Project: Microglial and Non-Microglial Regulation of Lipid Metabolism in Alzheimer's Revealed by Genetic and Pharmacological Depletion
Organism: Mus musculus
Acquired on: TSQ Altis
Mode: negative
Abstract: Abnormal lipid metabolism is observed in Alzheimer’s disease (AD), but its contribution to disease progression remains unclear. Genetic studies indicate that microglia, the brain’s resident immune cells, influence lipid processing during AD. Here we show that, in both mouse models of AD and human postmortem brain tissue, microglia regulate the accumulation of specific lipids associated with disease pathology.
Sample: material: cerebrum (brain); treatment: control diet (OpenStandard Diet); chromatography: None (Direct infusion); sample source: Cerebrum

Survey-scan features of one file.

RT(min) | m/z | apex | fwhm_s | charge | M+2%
0.15 | 722.9 | 8.9e4 | 15 | - | -
0.15 | 633.5 | 8.0e4 | 14 | - | -
0.15 | 666.4 | 7.4e4 | 14 | - | -
0.15 | 950.0 | 6.5e4 | 5 | - | -
0.15 | 608.5 | 5.9e4 | 7 | - | -
0.15 | 597.7 | 5.9e4 | 3 | - | -
0.15 | 785.9 | 4.8e4 | 3 | - | -
0.15 | 910.8 | 4.5e4 | 5 | - | -
0.16 | 955.0 | 8.3e4 | 6 | - | -
0.16 | 719.1 | 7.4e4 | 4 | - | -
0.16 | 963.8 | 7.2e4 | 10 | - | -
0.16 | 740.1 | 6.9e4 | 4 | - | -
0.16 | 695.1 | 6.9e4 | 7 | - | -
0.16 | 648.6 | 6.8e4 | 6 | - | -
0.16 | 908.7 | 6.4e4 | 4 | - | -
0.16 | 960.4 | 6.1e4 | 8 | - | -
0.16 | 936.5 | 6.0e4 | 10 | - | -
0.16 | 869.4 | 5.2e4 | 5 | - | -
0.16 | 981.9 | 4.7e4 | 9 | - | -
0.17 | 996.2 | 1.1e5 | 2 | - | -
0.17 | 998.8 | 8.6e4 | 4 | - | -
0.17 | 648.1 | 8.4e4 | 10 | - | -
0.17 | 857.1 | 8.0e4 | 5 | - | -
0.17 | 743.7 | 7.8e4 | 4 | - | -
0.17 | 929.0 | 7.7e4 | 6 | - | -
0.17 | 692.8 | 6.7e4 | 6 | - | -
0.17 | 874.1 | 6.5e4 | 6 | - | -
0.17 | 997.8 | 6.4e4 | 4 | - | -
0.17 | 983.5 | 6.2e4 | 5 | - | -
0.17 | 979.4 | 5.8e4 | 7 | - | -
0.17 | 974.1 | 5.5e4 | 7 | - | -
0.17 | 855.3 | 5.1e4 | 5 | - | -
0.17 | 950.6 | 4.8e4 | 6 | 1 | -
0.17 | 829.1 | 4.6e4 | 4 | - | -
0.17 | 967.2 | 4.0e4 | 2 | - | -
0.17 | 995.1 | 3.9e4 | 4 | - | -
0.18 | 795.8 | 1.5e5 | 4 | - | -
0.18 | 671.6 | 1.0e5 | 14 | - | -
0.18 | 715.6 | 9.9e4 | 17 | - | -
0.18 | 799.6 | 9.3e4 | 11 | - | -
0.18 | 876.4 | 8.9e4 | 6 | - | -
0.18 | 623.9 | 8.6e4 | 3 | - | -
0.18 | 661.2 | 7.5e4 | 10 | - | -
0.18 | 815.2 | 7.5e4 | 4 | - | -
0.18 | 830.6 | 7.1e4 | 5 | - | -
0.18 | 653.2 | 7.1e4 | 7 | - | -
0.18 | 970.6 | 5.3e4 | 8 | - | -
0.18 | 928.6 | 5.0e4 | 8 | - | -
0.18 | 936.8 | 5.0e4 | 6 | - | -
0.18 | 934.9 | 2.5e4 | 4 | - | -
0.18 | 980.4 | 8.7e4 | 7 | - | -
0.18 | 878.0 | 8.4e4 | 14 | - | -
0.18 | 899.6 | 6.4e4 | 6 | - | -
0.18 | 963.0 | 6.3e4 | 12 | - | -
0.18 | 664.1 | 6.1e4 | 5 | - | -
0.18 | 845.2 | 4.0e4 | 6 | - | -
0.19 | 904.6 | 1.1e5 | 4 | - | -
0.19 | 636.1 | 1.0e5 | 2 | - | -
0.19 | 872.9 | 7.7e4 | 10 | - | -
0.19 | 964.4 | 7.4e4 | 8 | - | -
0.19 | 907.8 | 6.7e4 | 6 | - | -
0.19 | 975.8 | 6.4e4 | 6 | - | -
0.19 | 925.7 | 6.3e4 | 3 | - | -
0.19 | 937.3 | 4.9e4 | 9 | - | -
0.19 | 957.1 | 4.7e4 | 9 | - | -
0.19 | 931.6 | 4.6e4 | 4 | - | -
0.20 | 688.1 | 1.2e5 | 5 | - | -
0.20 | 659.1 | 1.1e5 | 5 | - | -
0.20 | 967.5 | 8.7e4 | 3 | - | -
0.20 | 802.6 | 8.0e4 | 9 | - | -
0.20 | 737.3 | 7.5e4 | 5 | - | -
0.20 | 695.6 | 7.2e4 | 13 | - | -
0.20 | 828.3 | 7.1e4 | 8 | - | -
0.20 | 704.7 | 6.9e4 | 11 | - | -
0.20 | 579.3 | 6.7e4 | 4 | - | -
0.20 | 691.6 | 6.4e4 | 8 | - | -
0.20 | 982.4 | 6.1e4 | 5 | - | -
0.20 | 632.1 | 6.0e4 | 7 | - | -
0.20 | 594.0 | 5.8e4 | 12 | - | -
0.20 | 915.5 | 3.1e4 | 3 | - | -
0.21 | 740.7 | 1.0e5 | 4 | - | -
0.21 | 657.7 | 1.0e5 | 4 | - | -
0.21 | 640.3 | 8.9e4 | 4 | - | -
0.21 | 594.5 | 8.1e4 | 7 | - | -
0.21 | 612.2 | 6.5e4 | 6 | - | -
0.21 | 959.2 | 6.4e4 | 5 | - | -
0.21 | 700.1 | 6.3e4 | 10 | - | -
0.21 | 617.2 | 5.9e4 | 6 | - | -
0.21 | 801.7 | 5.9e4 | 6 | - | -
0.21 | 946.2 | 5.6e4 | 5 | - | -
0.21 | 923.4 | 5.4e4 | 4 | - | -
0.22 | 698.1 | 8.7e4 | 4 | - | -
0.22 | 552.2 | 7.9e4 | 4 | - | -
0.22 | 676.9 | 7.8e4 | 4 | - | -
0.22 | 894.9 | 7.2e4 | 7 | - | -
0.22 | 925.4 | 6.9e4 | 3 | - | -
0.22 | 919.4 | 5.4e4 | 7 | - | -
0.22 | 783.9 | 4.7e4 | 5 | - | -
0.22 | 903.0 | 4.1e4 | 4 | - | -
0.22 | 871.3 | 4.0e4 | 6 | - | -
0.22 | 913.7 | 3.7e4 | 6 | - | -
0.22 | 996.5 | 3.6e4 | 4 | - | -
0.23 | 588.6 | 1.3e5 | 7 | - | -
0.23 | 507.3 | 1.1e5 | 7 | - | -
0.23 | 568.7 | 1.1e5 | 15 | - | -
0.23 | 592.2 | 7.9e4 | 6 | - | -
0.23 | 874.8 | 7.7e4 | 4 | - | -
0.23 | 705.7 | 7.6e4 | 9 | - | -
0.23 | 593.1 | 7.4e4 | 3 | - | -
0.23 | 665.0 | 6.8e4 | 5 | - | -
0.23 | 977.4 | 5.9e4 | 4 | 1 | -
0.23 | 598.0 | 5.0e4 | 4 | - | -
0.23 | 952.2 | 4.7e4 | 3 | - | -
0.23 | 932.2 | 4.4e4 | 5 | - | -
0.23 | 971.2 | 3.7e4 | 4 | - | -
0.23 | 597.3 | 2.9e4 | 4 | - | -
0.23 | 583.5 | 9.3e4 | 4 | - | -
0.23 | 668.3 | 7.6e4 | 8 | - | -
0.23 | 704.4 | 7.4e4 | 3 | - | -
0.23 | 733.5 | 6.8e4 | 8 | - | -
0.23 | 616.8 | 6.8e4 | 8 | - | -
0.23 | 803.0 | 5.8e4 | 5 | - | -
0.23 | 891.3 | 5.2e4 | 4 | - | -
0.23 | 992.2 | 5.0e4 | 8 | - | -
0.23 | 969.4 | 4.7e4 | 8 | - | -
0.23 | 898.9 | 4.4e4 | 7 | - | -
0.23 | 949.7 | 4.3e4 | 4 | - | -
0.23 | 988.9 | 4.3e4 | 13 | 1 | -
0.23 | 528.4 | 4.0e4 | 5 | - | -
0.24 | 681.0 | 9.3e4 | 3 | - | -
0.24 | 800.7 | 8.2e4 | 4 | - | -
0.24 | 509.0 | 7.5e4 | 4 | - | -
0.24 | 852.6 | 7.1e4 | 17 | - | -
0.24 | 667.3 | 6.6e4 | 5 | - | -
0.24 | 954.5 | 6.3e4 | 3 | - | -
0.25 | 566.5 | 1.3e5 | 4 | - | -
0.25 | 743.6 | 7.5e4 | 5 | - | -
0.25 | 893.0 | 5.6e4 | 3 | - | -
0.26 | 736.6 | 1.2e5 | 6 | - | -
0.26 | 620.7 | 9.1e4 | 3 | - | -
0.26 | 589.2 | 7.8e4 | 6 | - | -
0.26 | 611.0 | 6.8e4 | 5 | - | -
0.26 | 915.4 | 6.1e4 | 4 | - | -
0.26 | 606.1 | 5.8e4 | 3 | - | -
0.26 | 968.9 | 5.6e4 | 6 | 1 | -
0.26 | 978.9 | 4.6e4 | 3 | - | -
0.26 | 551.3 | 4.4e4 | 4 | - | -
0.26 | 985.0 | 4.2e4 | 6 | - | -
0.26 | 868.8 | 3.5e4 | 5 | - | -
0.27 | 645.4 | 9.2e4 | 9 | - | -
0.27 | 830.9 | 8.9e4 | 13 | - | -
0.27 | 638.3 | 8.6e4 | 6 | - | -
0.27 | 587.8 | 8.2e4 | 3 | - | -
0.27 | 983.2 | 7.9e4 | 8 | - | -
0.27 | 712.7 | 7.8e4 | 6 | - | -
0.27 | 789.2 | 7.7e4 | 5 | - | -
0.27 | 993.0 | 7.7e4 | 6 | 1 | -
0.27 | 757.6 | 7.0e4 | 4 | - | -
0.27 | 921.4 | 6.6e4 | 5 | - | -
0.27 | 914.9 | 5.8e4 | 6 | - | -
0.27 | 996.6 | 5.8e4 | 13 | - | -
0.27 | 874.0 | 5.8e4 | 5 | - | -
0.27 | 809.8 | 5.6e4 | 7 | - | -
0.27 | 999.5 | 4.8e4 | 4 | - | -
0.28 | 808.0 | 8.7e4 | 5 | - | -
0.28 | 609.8 | 8.3e4 | 6 | - | -
0.28 | 923.5 | 7.7e4 | 2 | - | -
0.28 | 650.4 | 7.5e4 | 13 | - | -
0.28 | 828.8 | 6.9e4 | 6 | - | -
0.28 | 974.4 | 6.3e4 | 3 | - | -
0.28 | 959.7 | 6.0e4 | 7 | - | -
0.28 | 985.9 | 5.9e4 | 6 | - | -
0.28 | 626.5 | 5.3e4 | 6 | - | -
0.28 | 935.1 | 4.3e4 | 4 | - | -
0.28 | 668.8 | 7.4e4 | 4 | - | -
0.28 | 900.6 | 6.8e4 | 7 | - | -
0.28 | 819.3 | 6.8e4 | 4 | - | -
0.28 | 531.5 | 6.2e4 | 6 | - | -
0.29 | 599.3 | 1.2e5 | 4 | - | -
0.29 | 590.3 | 1.0e5 | 4 | - | -
0.29 | 713.9 | 9.9e4 | 3 | - | -
0.29 | 580.6 | 9.0e4 | 5 | - | -
0.29 | 854.1 | 9.0e4 | 2 | - | -
0.29 | 826.7 | 8.1e4 | 3 | - | -
0.29 | 918.4 | 7.4e4 | 4 | - | -
0.29 | 813.3 | 6.9e4 | 9 | - | -
0.29 | 902.6 | 6.8e4 | 9 | - | -
0.29 | 907.0 | 6.7e4 | 5 | - | -
0.29 | 625.4 | 6.0e4 | 6 | - | -
0.29 | 973.4 | 5.9e4 | 8 | - | -
0.29 | 976.1 | 5.7e4 | 9 | - | -
0.29 | 511.4 | 5.1e4 | 5 | - | -
0.29 | 955.5 | 3.2e4 | 6 | - | -
0.30 | 752.8 | 1.3e5 | 7 | - | -
0.30 | 737.8 | 1.1e5 | 15 | - | -
0.30 | 514.9 | 1.1e5 | 5 | - | -
0.30 | 720.2 | 1.0e5 | 3 | - | -
0.30 | 664.5 | 9.5e4 | 9 | - | -
0.30 | 994.6 | 9.0e4 | 2 | - | -
0.30 | 851.9 | 8.8e4 | 6 | - | -
0.30 | 593.7 | 8.4e4 | 10 | - | -
0.30 | 597.6 | 7.8e4 | 4 | - | -
0.30 | 928.1 | 5.1e4 | 5 | - | -
0.30 | 975.7 | 5.0e4 | 6 | - | -
0.30 | 873.2 | 4.1e4 | 7 | - | -
0.30 | 988.0 | 2.8e4 | 3 | - | -
0.31 | 743.1 | 1.1e5 | 5 | - | -
0.31 | 781.7 | 1.0e5 | 5 | - | -
0.31 | 599.6 | 1.0e5 | 7 | - | -
0.31 | 776.8 | 9.5e4 | 6 | - | -
0.31 | 630.6 | 9.5e4 | 9 | - | -
0.31 | 803.6 | 9.3e4 | 10 | - | -
0.31 | 647.5 | 8.5e4 | 7 | - | -
0.31 | 729.3 | 8.5e4 | 4 | - | -
0.31 | 640.7 | 8.2e4 | 11 | - | -
0.31 | 634.2 | 6.4e4 | 7 | - | -
0.31 | 856.9 | 6.1e4 | 6 | - | -
0.31 | 956.8 | 5.6e4 | 2 | - | -
0.31 | 512.2 | 4.2e4 | 6 | - | -
0.32 | 568.4 | 9.3e4 | 5 | - | -
0.32 | 736.8 | 9.1e4 | 4 | - | -
0.32 | 588.8 | 8.5e4 | 4 | - | -
0.32 | 724.0 | 6.6e4 | 8 | - | -
0.32 | 981.2 | 6.1e4 | 9 | - | -
0.32 | 707.1 | 5.9e4 | 8 | - | -
0.32 | 974.9 | 4.9e4 | 10 | - | -
0.32 | 972.1 | 3.6e4 | 7 | - | -
0.33 | 847.3 | 1.1e5 | 7 | - | -
0.33 | 591.7 | 8.6e4 | 3 | - | -
0.33 | 635.0 | 8.6e4 | 6 | - | -
0.33 | 612.7 | 7.3e4 | 3 | - | -
0.33 | 918.9 | 6.8e4 | 3 | 1 | -
0.33 | 756.2 | 6.2e4 | 4 | - | -
0.33 | 907.7 | 5.8e4 | 6 | - | -
0.33 | 983.6 | 4.9e4 | 6 | - | -
0.33 | 991.8 | 4.6e4 | 4 | - | -
0.33 | 909.2 | 4.4e4 | 4 | - | -
0.33 | 989.2 | 4.1e4 | 3 | - | -
0.33 | 677.5 | 8.0e4 | 6 | - | -
0.33 | 869.7 | 7.9e4 | 8 | 1 | -
0.33 | 981.7 | 7.7e4 | 5 | - | -
0.33 | 964.9 | 7.1e4 | 3 | - | -
0.33 | 676.9 | 6.6e4 | 4 | - | -
0.33 | 636.1 | 6.2e4 | 6 | - | -
0.33 | 934.3 | 5.5e4 | 9 | - | -
0.33 | 987.3 | 4.6e4 | 4 | - | -
0.33 | 957.5 | 4.6e4 | 7 | - | -
0.34 | 772.0 | 1.1e5 | 7 | - | -
0.34 | 695.1 | 1.0e5 | 9 | - | -
0.34 | 740.1 | 1.0e5 | 4 | - | -
0.34 | 670.1 | 9.3e4 | 7 | - | -
0.34 | 666.1 | 8.8e4 | 5 | - | -
0.34 | 675.4 | 7.8e4 | 3 | - | -
0.34 | 597.9 | 7.6e4 | 4 | - | -
0.34 | 894.3 | 7.4e4 | 3 | - | -
0.34 | 839.8 | 7.1e4 | 8 | - | -
0.34 | 915.5 | 6.9e4 | 6 | - | -
0.34 | 661.8 | 6.8e4 | 3 | - | -
0.34 | 978.5 | 5.5e4 | 7 | - | -
0.34 | 927.3 | 5.1e4 | 4 | - | -
0.34 | 991.1 | 3.8e4 | 5 | - | -
0.35 | 778.8 | 1.3e5 | 4 | - | -
0.35 | 962.4 | 1.0e5 | 3 | 1 | -
0.35 | 891.8 | 9.7e4 | 9 | - | -
0.35 | 652.9 | 9.5e4 | 6 | - | -
0.35 | 582.1 | 9.1e4 | 8 | - | -
0.35 | 933.8 | 7.9e4 | 3 | - | -
0.35 | 652.1 | 7.3e4 | 9 | - | -
0.35 | 922.0 | 6.2e4 | 4 | - | -
0.35 | 656.1 | 6.0e4 | 6 | - | -
0.35 | 682.0 | 6.0e4 | 6 | - | -
0.35 | 936.0 | 5.3e4 | 11 | - | -
0.35 | 949.5 | 5.2e4 | 9 | - | -
0.35 | 956.8 | 4.5e4 | 4 | - | -
0.36 | 576.1 | 1.2e5 | 4 | - | -
0.36 | 680.6 | 9.3e4 | 5 | - | -
0.36 | 595.8 | 7.6e4 | 6 | - | -
0.36 | 633.2 | 7.5e4 | 7 | - | -
0.36 | 827.0 | 6.6e4 | 4 | - | -
0.36 | 610.3 | 6.4e4 | 4 | - | -
0.36 | 997.7 | 6.4e4 | 9 | - | -
0.36 | 929.6 | 6.2e4 | 6 | - | -
0.36 | 900.2 | 6.0e4 | 10 | - | -
0.36 | 982.6 | 5.7e4 | 4 | - | -
0.36 | 951.6 | 5.3e4 | 8 | 1 | -
0.36 | 856.0 | 5.1e4 | 7 | - | -
0.36 | 624.2 | 5.0e4 | 6 | - | -
0.37 | 724.5 | 1.2e5 | 16 | - | -
0.37 | 843.6 | 1.2e5 | 6 | - | -
0.37 | 960.7 | 1.1e5 | 3 | - | -
0.37 | 740.5 | 9.7e4 | 5 | - | -
0.37 | 642.8 | 9.4e4 | 6 | - | -
0.37 | 696.9 | 9.2e4 | 4 | - | -
0.37 | 994.2 | 8.8e4 | 5 | - | -
0.37 | 640.4 | 7.6e4 | 6 | - | -
0.37 | 930.8 | 7.3e4 | 4 | - | -
0.37 | 758.2 | 6.2e4 | 7 | - | -
0.37 | 985.9 | 4.9e4 | 4 | - | -
0.38 | 770.9 | 1.3e5 | 4 | - | -
0.38 | 811.6 | 1.0e5 | 13 | - | -
0.38 | 586.4 | 1.0e5 | 9 | - | -
0.38 | 509.3 | 8.6e4 | 4 | - | -
0.38 | 651.2 | 7.7e4 | 5 | - | -
0.38 | 908.4 | 7.3e4 | 4 | - | -
0.38 | 504.2 | 7.2e4 | 4 | - | -
0.38 | 597.2 | 7.0e4 | 7 | - | -
0.38 | 945.7 | 7.0e4 | 12 | - | -
0.38 | 784.3 | 1.2e5 | 3 | - | -
0.38 | 777.5 | 8.9e4 | 9 | - | -
0.38 | 925.8 | 7.5e4 | 5 | - | -
0.38 | 609.3 | 6.9e4 | 10 | - | -
0.38 | 720.9 | 6.9e4 | 2 | - | -
0.38 | 618.8 | 6.9e4 | 3 | - | -
0.38 | 632.4 | 6.7e4 | 7 | - | -
0.38 | 606.0 | 6.7e4 | 4 | - | -
0.38 | 829.2 | 6.5e4 | 6 | - | -
0.38 | 958.8 | 6.2e4 | 12 | - | -
0.38 | 939.9 | 4.9e4 | 4 | - | -
0.38 | 948.9 | 4.6e4 | 5 | - | -
0.39 | 735.4 | 1.2e5 | 12 | - | -
0.39 | 588.6 | 1.0e5 | 9 | - | -
0.39 | 722.1 | 9.6e4 | 2 | - | -
0.39 | 730.7 | 9.5e4 | 7 | - | -
0.39 | 706.1 | 8.3e4 | 9 | - | -
0.39 | 906.5 | 6.9e4 | 6 | - | -
0.39 | 944.2 | 6.9e4 | 9 | - | -
0.39 | 965.4 | 6.6e4 | 7 | - | -
0.39 | 635.6 | 5.9e4 | 4 | - | -
0.39 | 971.7 | 4.9e4 | 10 | - | -
0.40 | 728.7 | 1.4e5 | 5 | - | -
0.40 | 860.5 | 1.3e5 | 4 | - | -
0.40 | 629.1 | 1.1e5 | 4 | - | -
0.40 | 852.9 | 1.0e5 | 4 | - | -
0.40 | 549.7 | 1.0e5 | 26 | - | -
0.40 | 699.6 | 9.2e4 | 12 | - | -
0.40 | 583.4 | 9.1e4 | 9 | - | -
0.40 | 804.9 | 8.8e4 | 5 | - | -
0.40 | 530.9 | 8.7e4 | 6 | - | -
0.40 | 872.2 | 8.5e4 | 13 | - | -
0.40 | 647.2 | 7.8e4 | 7 | - | -
0.40 | 510.4 | 7.3e4 | 3 | - | -
0.40 | 954.1 | 6.8e4 | 5 | - | -
0.41 | 605.5 | 1.3e5 | 6 | - | -
0.41 | 627.1 | 9.3e4 | 4 | - | -
0.41 | 871.6 | 7.6e4 | 10 | - | -
0.41 | 577.6 | 7.3e4 | 4 | - | -
0.41 | 934.7 | 6.2e4 | 7 | - | -
0.41 | 927.6 | 5.0e4 | 8 | - | -
0.42 | 596.7 | 1.0e5 | 15 | - | -
0.42 | 761.4 | 9.8e4 | 3 | - | -
0.42 | 990.6 | 9.2e4 | 3 | - | -
0.42 | 681.1 | 8.8e4 | 7 | - | -
0.42 | 921.5 | 8.5e4 | 7 | - | -
0.42 | 640.7 | 7.8e4 | 4 | - | -
0.42 | 913.7 | 7.0e4 | 3 | - | -
0.42 | 855.6 | 6.3e4 | 5 | - | -
0.42 | 924.1 | 5.5e4 | 3 | - | -
0.42 | 926.8 | 5.3e4 | 5 | - | -
0.42 | 985.5 | 5.0e4 | 6 | - | -
0.42 | 933.4 | 4.4e4 | 4 | - | -
0.43 | 637.1 | 1.3e5 | 6 | - | -
0.43 | 602.9 | 1.1e5 | 7 | - | -
0.43 | 500.3 | 1.1e5 | 6 | - | -
0.43 | 673.0 | 9.8e4 | 8 | - | -
0.43 | 757.4 | 9.7e4 | 11 | - | -
0.43 | 731.8 | 9.5e4 | 8 | - | -
0.43 | 979.5 | 7.6e4 | 11 | - | -
0.43 | 800.0 | 7.3e4 | 7 | - | -
0.43 | 995.7 | 7.1e4 | 6 | - | -
0.43 | 968.9 | 6.8e4 | 6 | - | -
0.43 | 802.6 | 6.7e4 | 3 | - | -
0.43 | 736.9 | 1.3e5 | 3 | - | -
0.43 | 715.0 | 1.0e5 | 4 | - | -
0.43 | 675.0 | 9.5e4 | 9 | - | -
0.43 | 616.6 | 9.2e4 | 4 | - | -
0.43 | 675.9 | 8.3e4 | 8 | - | -
0.43 | 594.9 | 8.1e4 | 4 | - | -
0.43 | 757.8 | 7.4e4 | 6 | - | -
0.43 | 992.7 | 7.1e4 | 4 | - | -
0.43 | 878.0 | 6.2e4 | 4 | - | -
0.43 | 989.8 | 4.9e4 | 6 | - | -
0.44 | 637.7 | 1.3e5 | 2 | - | -
0.44 | 654.9 | 1.1e5 | 3 | - | -
0.44 | 603.7 | 1.0e5 | 12 | - | -
0.44 | 661.6 | 9.2e4 | 16 | - | -
0.44 | 635.2 | 8.6e4 | 5 | - | -
0.44 | 986.9 | 5.1e4 | 5 | - | -
0.45 | 906.8 | 8.0e4 | 6 | - | -
0.45 | 523.5 | 7.3e4 | 2 | - | -
0.45 | 511.4 | 6.3e4 | 5 | - | -
0.45 | 999.5 | 6.0e4 | 10 | - | -
0.45 | 970.1 | 5.6e4 | 4 | - | -
0.46 | 928.5 | 8.4e4 | 3 | - | -
0.46 | 897.9 | 8.1e4 | 4 | - | -
0.46 | 965.2 | 6.9e4 | 4 | - | -
0.47 | 782.6 | 2.9e5 | 2 | - | -
0.47 | 783.5 | 2.7e5 | 2 | - | -
0.47 | 784.6 | 2.3e5 | 5 | - | -
0.47 | 798.3 | 1.8e5 | 3 | - | -
0.47 | 914.7 | 1.3e5 | 3 | - | -
